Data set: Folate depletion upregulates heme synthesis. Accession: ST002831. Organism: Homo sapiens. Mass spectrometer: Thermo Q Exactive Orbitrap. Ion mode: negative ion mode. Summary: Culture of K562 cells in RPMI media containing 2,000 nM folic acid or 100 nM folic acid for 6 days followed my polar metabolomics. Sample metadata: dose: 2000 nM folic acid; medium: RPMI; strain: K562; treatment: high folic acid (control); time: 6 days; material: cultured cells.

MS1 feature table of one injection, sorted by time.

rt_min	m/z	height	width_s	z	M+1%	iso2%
11.64	134.047	8.6e4	63	-	-	-
11.66	357.046	2.2e5	14	1	16	-
11.66	303.036	1.6e5	16	1	17	-
11.66	243.014	1.3e5	16	-	-	-
11.67	168.981	3.7e5	11	-	-	-
11.67	179.020	3.2e5	13	-	-	-
11.67	297.036	2.8e5	15	1	13	-
11.67	374.997	1.0e5	11	-	-	-
11.69	331.031	9.2e4	14	-	-	-
11.71	189.004	5.5e5	15	1	7	-
11.71	205.035	3.8e5	11	-	-	-
11.71	236.023	3.4e5	9	1	10	-
11.71	145.014	3.2e5	28	-	-	-
11.71	379.063	3.0e5	11	1	13	6
11.71	186.004	2.6e5	28	-	-	-
11.71	127.004	2.4e5	15	-	-	-
11.71	142.014	2.1e5	39	-	-	-
11.71	450.089	1.9e5	12	1	12	-
11.71	183.005	1.7e5	13	-	-	-
11.71	275.041	1.5e5	11	-	-	-
11.71	347.026	1.4e5	13	1	13	-
11.71	126.020	1.3e5	33	-	-	-
11.71	344.026	1.1e5	14	-	-	-
11.71	226.942	1.0e5	9	-	-	-
11.71	358.040	9.8e4	13	-	-	-
11.71	275.052	9.4e4	15	-	-	-
11.71	144.030	9.0e4	15	-	-	-
11.73	244.952	1.8e5	9	-	-	-
11.73	308.062	9.7e4	19	-	-	-
11.75	78.959	5.3e5	22	-	-	-
11.75	264.072	3.0e5	17	1	12	-
11.75	333.057	2.3e5	14	1	9	-
11.75	504.039	2.3e5	12	1	20	-
11.75	313.004	2.1e5	11	-	-	-
11.75	124.004	1.9e5	26	-	-	-
11.75	274.056	1.6e5	13	1	13	-
11.75	383.009	1.2e5	9	-	-	-
11.75	655.110	1.2e5	11	-	-	-
11.75	492.093	8.1e4	11	1	20	-
11.76	633.128	7.5e5	13	1	26	9
11.78	165.040	6.5e5	15	-	-	-
11.78	219.014	4.2e5	13	-	-	-
11.78	209.030	3.1e5	15	-	-	-
11.78	170.009	2.5e5	46	-	-	-
11.78	99.009	2.3e5	15	-	-	-
11.78	649.093	2.2e5	13	1	25	15
11.78	167.994	1.3e5	20	-	-	-
11.78	223.024	1.3e5	23	-	-	-
11.78	452.082	1.1e5	12	-	-	-
11.78	88.004	1.0e5	28	-	-	-
11.80	272.088	9.9e4	16	-	-	-
11.82	306.067	4.8e5	11	2	22	-
11.82	588.075	3.4e5	14	1	25	6
11.82	188.020	2.3e5	17	-	-	-
11.82	329.062	1.4e5	12	-	-	-
11.82	86.025	1.2e5	15	-	-	-
11.82	311.052	1.2e5	14	-	-	-
11.82	338.005	1.1e5	29	-	-	-
11.82	304.060	1.1e5	12	-	-	-
11.82	275.088	1.1e5	10	-	-	-
11.82	611.094	9.1e4	13	-	-	-
11.85	500.068	4.4e5	16	1	20	6
11.85	245.030	2.6e5	19	1	11	-
11.85	162.004	2.4e5	13	-	-	-
11.85	215.019	1.9e5	35	-	-	-
11.85	138.987	1.7e5	13	-	-	-
11.85	293.956	1.3e5	8	-	-	-
11.85	293.534	9.8e4	13	-	-	-
11.85	211.971	9.1e4	13	-	-	-
11.85	198.954	8.2e4	20	-	-	-
11.87	434.038	2.5e5	11	1	18	-
11.87	328.927	8.4e4	10	-	-	-
11.89	270.939	7.8e5	13	-	-	-
11.89	144.945	4.8e5	11	-	-	-
11.89	209.976	4.2e5	13	-	-	-
11.89	233.011	3.0e5	10	-	-	-
11.89	110.970	2.3e5	13	-	-	-
11.89	269.942	2.1e5	11	-	-	-
11.89	289.949	1.8e5	12	-	-	-
11.89	200.965	1.8e5	11	-	-	-
11.89	376.894	1.6e5	6	-	-	-
11.89	132.995	1.5e5	11	-	-	-
11.89	221.939	1.3e5	7	-	-	-
11.89	319.031	1.3e5	14	-	-	-
11.89	454.074	1.2e5	14	1	24	-
11.89	371.933	1.2e5	9	-	-	-
11.89	334.022	1.1e5	8	-	-	-
11.89	242.030	1.1e5	14	-	-	-
11.89	290.946	1.1e5	12	-	-	-
11.89	299.916	9.8e4	8	-	-	-
11.89	300.913	9.4e4	7	-	-	-
11.89	226.932	8.8e4	4	-	-	-
11.89	271.938	8.8e4	11	1	23	-
11.89	192.962	8.7e4	13	-	-	-
11.89	128.968	8.7e4	11	-	-	-
11.89	315.047	8.4e4	17	-	-	-
11.89	306.925	8.2e4	8	-	-	-
11.91	287.953	3.7e5	13	-	-	-
11.91	366.927	1.6e5	12	1	18	20
11.91	348.916	1.3e5	12	1	20	-
11.91	566.026	9.4e4	10	-	-	-
11.91	558.038	8.6e4	11	2	49	-
11.91	681.111	8.2e4	11	1	33	-
11.93	309.046	6.8e5	14	-	-	-
11.93	261.072	3.9e5	13	1	10	-
11.93	213.015	3.4e5	15	-	-	-
11.93	610.906	3.0e5	9	1	14	-
11.93	247.057	2.4e5	11	-	-	-
11.93	594.926	2.3e5	10	1	28	17
11.93	125.036	1.0e5	17	-	-	-
11.93	259.950	9.0e4	9	-	-	-
11.95	496.988	3.4e5	14	1	11	-
11.95	493.945	3.3e5	9	2	37	-
11.95	512.923	1.1e5	9	-	-	-
11.95	482.989	9.4e4	12	-	-	-
11.96	323.029	3.5e5	14	1	12	-
11.96	392.903	2.6e5	14	1	18	10
11.96	368.026	2.0e5	12	1	19	-
11.96	111.020	2.0e5	17	-	-	-
11.96	359.989	1.3e5	12	-	-	-
11.96	326.052	1.3e5	14	-	-	-
11.96	229.046	1.2e5	13	-	-	-
11.96	158.925	1.1e5	15	-	-	-
11.96	160.025	9.2e4	28	-	-	-
11.98	520.907	8.1e5	12	1	11	2
11.98	361.041	5.7e5	12	1	14	3
11.98	501.934	2.7e5	9	1	9	-
12.00	204.015	7.8e5	13	1	5	-
12.00	442.017	4.7e5	15	-	-	-
12.00	416.014	4.1e5	8	1	13	-
12.00	372.985	2.8e5	9	-	-	-
12.00	316.031	1.7e5	14	-	-	-
12.00	264.942	1.6e5	9	-	-	-
12.00	364.982	1.4e5	15	-	-	-
12.00	407.014	1.3e5	8	-	-	-
12.00	472.977	1.2e5	14	-	-	-
12.00	284.041	1.2e5	14	-	-	-
12.00	301.982	1.2e5	7	-	-	-
12.00	370.042	1.1e5	14	-	-	-
12.00	214.036	9.7e4	17	-	-	-
12.00	235.009	9.3e4	13	-	-	-
12.02	282.953	2.4e5	15	-	-	-
12.02	307.031	2.2e5	25	1	13	-
12.02	371.062	1.4e5	12	1	22	-
12.04	111.009	6.1e5	7	-	-	-
12.04	304.982	2.7e5	11	1	9	-
12.04	252.960	1.4e5	14	2	22	-
12.04	844.939	1.1e5	13	-	-	-
12.04	860.909	8.6e4	15	-	-	-
12.06	618.877	1.2e5	11	1	10	-
12.06	602.911	8.1e4	14	-	-	-
12.07	290.967	7.0e5	12	1	5	3
12.07	196.923	7.0e5	11	-	-	-
12.07	98.956	5.8e5	11	-	-	-
12.07	176.917	1.3e5	11	-	-	-
12.07	196.931	1.2e5	11	-	-	-
12.07	174.937	1.2e5	15	-	-	-
12.07	343.993	1.1e5	11	-	-	-
12.07	339.010	1.1e5	13	-	-	-
12.07	241.012	1.0e5	14	-	-	-
12.07	338.972	9.6e4	7	-	-	-
12.07	388.935	9.0e4	11	-	-	-
12.07	822.960	8.9e4	9	-	-	-
12.07	287.041	8.3e4	37	-	-	-
12.09	259.022	4.8e5	14	1	9	-
12.11	168.991	7.8e5	15	-	-	-
12.11	436.956	6.8e5	11	1	9	5
12.11	288.987	3.5e5	11	-	-	-
12.11	118.942	2.8e5	13	-	-	-
12.11	246.025	2.5e5	12	-	-	-
12.11	216.909	2.2e5	13	-	-	-
12.11	85.029	2.1e5	15	-	-	-
12.11	152.917	2.0e5	13	-	-	-
12.11	191.009	1.8e5	9	-	-	-
12.11	362.919	1.3e5	13	-	-	-
12.11	195.927	1.2e5	11	-	-	-
12.11	98.964	1.2e5	11	-	-	-
12.11	138.971	1.0e5	13	-	-	-
12.11	231.014	9.2e4	11	-	-	-
12.11	536.069	8.3e4	10	1	28	-
12.11	97.959	8.1e4	9	-	-	-
12.13	678.988	2.2e5	12	1	16	5
12.13	335.043	1.4e5	10	-	-	-
12.14	458.938	2.4e5	12	1	10	-
12.14	212.989	1.7e5	13	-	-	-
12.14	376.935	1.4e5	19	-	-	-
12.14	391.032	8.5e4	7	-	-	-
12.16	360.971	4.2e5	31	1	10	-
12.18	87.009	2.7e5	9	-	-	-
12.18	293.997	2.2e5	21	-	-	-
12.18	147.030	1.3e5	20	-	-	-
12.18	217.016	1.2e5	17	-	-	-
12.18	700.970	1.1e5	15	-	-	-
12.20	294.993	8.5e5	20	1	6	-
12.22	198.004	1.2e5	17	-	-	-
12.22	154.014	1.1e5	28	-	-	-
12.29	368.999	7.8e5	15	1	9	3
12.29	251.469	6.8e5	16	2	21	-
12.29	342.047	5.4e5	14	1	21	4
12.29	402.011	3.9e5	14	-	-	-
12.29	604.070	3.1e5	14	-	-	-
12.29	272.041	2.3e5	14	1	10	-
12.29	503.960	1.5e5	14	-	-	-
12.29	462.067	1.2e5	12	1	18	-
12.29	230.529	1.1e5	12	-	-	-
12.29	252.468	8.5e4	10	-	-	-
12.33	88.988	4.7e5	11	-	-	-
12.33	375.040	4.5e5	40	1	25	3
12.33	503.945	3.4e5	15	1	32	17
12.33	537.934	2.0e5	15	1	11	-
12.33	247.046	1.1e5	14	-	-	-
12.33	344.062	1.0e5	11	-	-	-
12.33	519.923	8.9e4	10	-	-	-
12.36	135.030	8.3e5	20	-	-	-
12.36	354.061	6.8e5	11	1	11	4
12.36	127.004	2.5e5	20	-	-	-
12.36	259.009	2.2e5	12	1	9	-
12.36	372.971	2.1e5	20	-	-	-
12.36	453.089	9.8e4	12	1	18	-
12.36	191.011	9.5e4	11	-	-	-
12.36	292.031	8.6e4	28	-	-	-
12.40	99.009	2.8e5	9	-	-	-
12.40	413.036	9.2e4	18	1	26	-
12.42	357.046	1.4e5	18	1	14	-
12.44	304.078	1.6e5	11	1	10	-
12.44	274.020	1.2e5	12	1	11	-
12.44	248.041	9.8e4	15	-	-	-
12.44	233.030	9.4e4	12	-	-	-
12.44	322.041	8.6e4	27	-	-	-
12.47	328.031	1.7e5	18	1	14	-
12.47	399.010	1.4e5	15	1	12	-
12.47	401.036	9.8e4	19	1	17	-
12.51	76.970	2.1e5	39	-	-	-
12.51	315.025	9.6e4	19	-	-	-
12.55	142.998	1.8e5	20	-	-	-
12.58	99.009	6.3e5	13	1	5	-
12.58	157.021	1.2e5	20	-	-	-
12.58	115.999	8.4e4	15	-	-	-
12.60	422.087	4.6e5	12	1	18	4
12.62	226.036	7.7e5	15	1	11	-
12.62	154.947	1.1e5	18	-	-	-
12.62	157.007	1.1e5	15	-	-	-
12.65	197.986	1.1e5	20	-	-	-
12.65	136.040	8.6e4	18	-	-	-
12.69	185.045	1.6e5	20	-	-	-
12.73	216.999	9.3e4	22	-	-	-
12.76	223.025	1.9e5	11	1	11	-
12.76	338.049	1.3e5	15	-	-	-
12.76	131.082	1.3e5	15	-	-	-
12.76	318.047	8.7e4	20	1	12	-
12.80	304.061	3.0e5	12	1	14	6
12.80	291.036	9.7e4	20	-	-	-
12.82	370.021	1.4e5	15	-	-	-
12.84	303.036	2.0e5	12	1	12	-
12.84	337.041	2.0e5	14	-	-	-
12.87	78.959	1.2e5	9	-	-	-
12.87	214.987	1.2e5	15	-	-	-
12.87	372.971	9.0e4	19	-	-	-
12.91	403.052	5.4e5	16	1	17	4
12.91	290.051	3.8e5	14	1	14	-
12.91	601.009	2.3e5	14	1	19	3
12.91	386.036	1.7e5	26	-	-	-
12.91	340.031	1.3e5	15	1	19	-
12.91	371.026	1.2e5	15	-	-	-
12.91	319.031	9.0e4	18	1	18	-
12.91	187.025	8.7e4	18	-	-	-
12.91	297.025	8.5e4	13	1	19	-
12.93	258.025	1.2e5	11	-	-	-
12.95	402.995	1.3e5	15	-	-	-
12.95	331.031	9.1e4	15	-	-	-
12.95	362.051	8.7e4	15	-	-	-
12.97	442.017	2.4e5	19	1	17	-
12.98	133.014	7.6e5	13	1	5	-
12.98	350.036	6.6e5	11	1	12	4
12.98	90.971	6.6e5	48	-	-	-
12.98	543.949	5.8e5	18	1	29	17
12.98	559.931	4.1e5	16	1	11	-
12.98	271.472	2.7e5	19	2	20	-
12.98	204.015	2.3e5	15	-	-	-
12.98	177.004	2.2e5	13	-	-	-
12.98	320.026	1.7e5	13	1	16	-
12.98	581.913	1.6e5	18	1	12	-
12.98	201.004	1.5e5	24	-	-	-
12.98	147.030	1.4e5	15	-	-	-
12.98	115.004	1.3e5	18	-	-	-
12.98	388.944	1.1e5	51	-	-	-
13.02	287.041	2.2e5	13	1	14	-
13.02	304.031	2.1e5	16	1	14	-
13.02	330.047	1.9e5	13	1	16	-
13.02	225.004	9.0e4	39	-	-	-
13.04	492.093	1.4e5	14	-	-	-
13.11	453.066	4.3e5	13	1	15	5
13.11	226.029	2.7e5	12	2	16	-
13.13	240.015	1.6e5	13	1	13	-
13.18	343.042	8.2e4	14	-	-	-
13.20	231.014	3.2e5	29	1	10	-
13.20	239.003	8.9e4	40	-	-	-
13.24	159.030	2.2e5	17	1	7	-
13.24	199.025	1.4e5	140	-	-	-
13.24	94.993	1.1e5	83	-	-	-
13.27	277.056	1.2e5	15	1	11	-
13.27	132.030	1.0e5	17	-	-	-
13.35	153.067	3.7e5	37	-	-	-
13.38	232.924	1.1e5	20	-	-	-
13.46	328.031	4.6e5	17	-	-	-
13.46	161.009	3.5e5	13	-	-	-
13.46	293.015	1.7e5	22	1	11	-
13.46	332.026	1.5e5	29	1	16	-
13.46	343.031	9.5e4	14	1	14	-
13.46	262.020	9.5e4	12	-	-	-
13.49	187.025	3.2e5	13	1	7	-
13.49	217.035	1.2e5	13	-	-	-
13.53	358.009	1.8e5	12	1	12	-
13.53	159.527	1.8e5	13	-	-	-
13.53	127.004	1.3e5	13	-	-	-
13.53	261.025	8.3e4	14	1	15	-
13.55	364.026	2.1e5	12	1	11	-
13.55	323.025	1.5e5	14	-	-	-
13.56	342.044	5.8e5	12	1	14	3
13.56	143.108	2.6e5	50	-	-	-
13.56	216.051	2.6e5	11	-	-	-
13.56	110.024	1.6e5	11	-	-	-
13.56	128.035	1.4e5	28	-	-	-
13.56	424.036	1.4e5	9	1	18	-
13.56	379.991	1.4e5	12	1	10	-
13.56	211.025	1.3e5	109	-	-	-
13.56	284.041	1.2e5	10	-	-	-
13.56	239.019	8.9e4	15	-	-	-
13.56	172.061	8.8e4	13	-	-	-
13.71	227.020	2.0e5	17	-	-	-
13.71	140.983	1.5e5	15	-	-	-
13.71	240.015	1.0e5	13	-	-	-
13.78	381.058	1.6e5	21	1	21	-
13.82	94.993	1.2e5	28	-	-	-
13.97	315.047	4.2e5	14	-	-	-
14.00	145.098	8.1e5	24	1	7	-
14.07	197.009	3.3e5	28	1	10	-
14.07	125.024	1.7e5	17	-	-	-
14.07	188.939	1.5e5	83	-	-	-
14.07	94.993	1.2e5	13	-	-	-
14.11	143.108	2.4e5	9	-	-	-
14.11	228.932	8.5e4	50	-	-	-
14.18	222.915	2.4e5	56	-	-	-
14.18	256.890	9.8e4	32	-	-	-
14.22	273.025	2.0e5	15	1	16	-
14.26	94.993	1.4e5	20	-	-	-
14.29	232.924	2.3e5	119	-	-	-
14.29	194.906	1.9e5	28	-	-	-
14.29	131.082	1.8e5	7	-	-	-
14.29	174.955	1.0e5	201	-	-	-
14.29	262.907	9.8e4	24	-	-	-
14.29	225.004	9.0e4	26	-	-	-
14.33	154.947	5.1e5	118	-	-	-
14.33	155.035	2.3e5	22	1	6	-
14.33	137.024	2.1e5	24	1	8	-
14.33	181.014	1.9e5	39	-	-	-
14.40	331.067	1.9e5	21	1	16	-
14.55	229.062	3.3e5	25	1	8	-
14.55	156.078	3.3e5	22	1	8	-
14.55	237.124	2.4e5	147	-	-	-
14.55	295.034	1.6e5	34	-	-	-
14.55	407.144	1.2e5	21	-	-	-
14.55	385.162	1.2e5	17	-	-	-
14.55	294.179	8.7e4	107	-	-	-
14.57	565.293	1.0e5	16	1	25	-
14.58	195.086	6.4e5	28	-	-	-
14.58	223.025	3.4e5	121	-	-	-
14.58	347.216	3.0e5	14	1	13	-
14.58	143.108	2.8e5	48	-	-	-
14.58	521.327	2.6e5	13	1	23	-
14.58	178.060	2.4e5	28	-	-	-
14.58	290.052	2.4e5	31	-	-	-
14.58	183.113	2.0e5	24	-	-	-
14.58	164.056	2.0e5	33	1	7	-
14.58	105.019	2.0e5	133	-	-	-
14.58	174.102	1.8e5	22	-	-	-
14.58	391.180	1.4e5	23	1	16	-
14.58	203.020	1.4e5	30	-	-	-
14.58	173.112	8.1e4	22	-	-	-
14.62	293.176	4.6e5	124	-	-	-
14.66	90.971	5.1e5	13	-	-	-
14.66	235.121	1.4e5	56	-	-	-
14.69	235.079	1.3e5	35	-	-	-
14.76	335.026	1.0e5	36	-	-	-
14.76	301.050	9.7e4	37	-	-	-
14.84	173.957	1.4e5	120	-	-	-
14.91	91.022	1.5e5	11	-	-	-
14.98	116.928	1.3e5	61	-	-	-
15.02	91.022	1.7e5	39	-	-	-
15.06	143.108	2.4e5	44	-	-	-
15.13	256.890	1.2e5	202	-	-	-
15.17	94.993	2.0e5	52	-	-	-
15.35	90.971	5.4e5	15	-	-	-
15.60	90.971	5.3e5	7	-	-	-
15.64	505.988	1.9e5	4	-	-	-
15.64	86.025	1.2e5	9	-	-	-
15.64	426.022	1.0e5	5	-	-	-
15.64	482.961	9.6e4	4	-	-	-
15.64	239.003	8.7e4	5	-	-	-
15.75	94.993	2.2e5	26	-	-	-
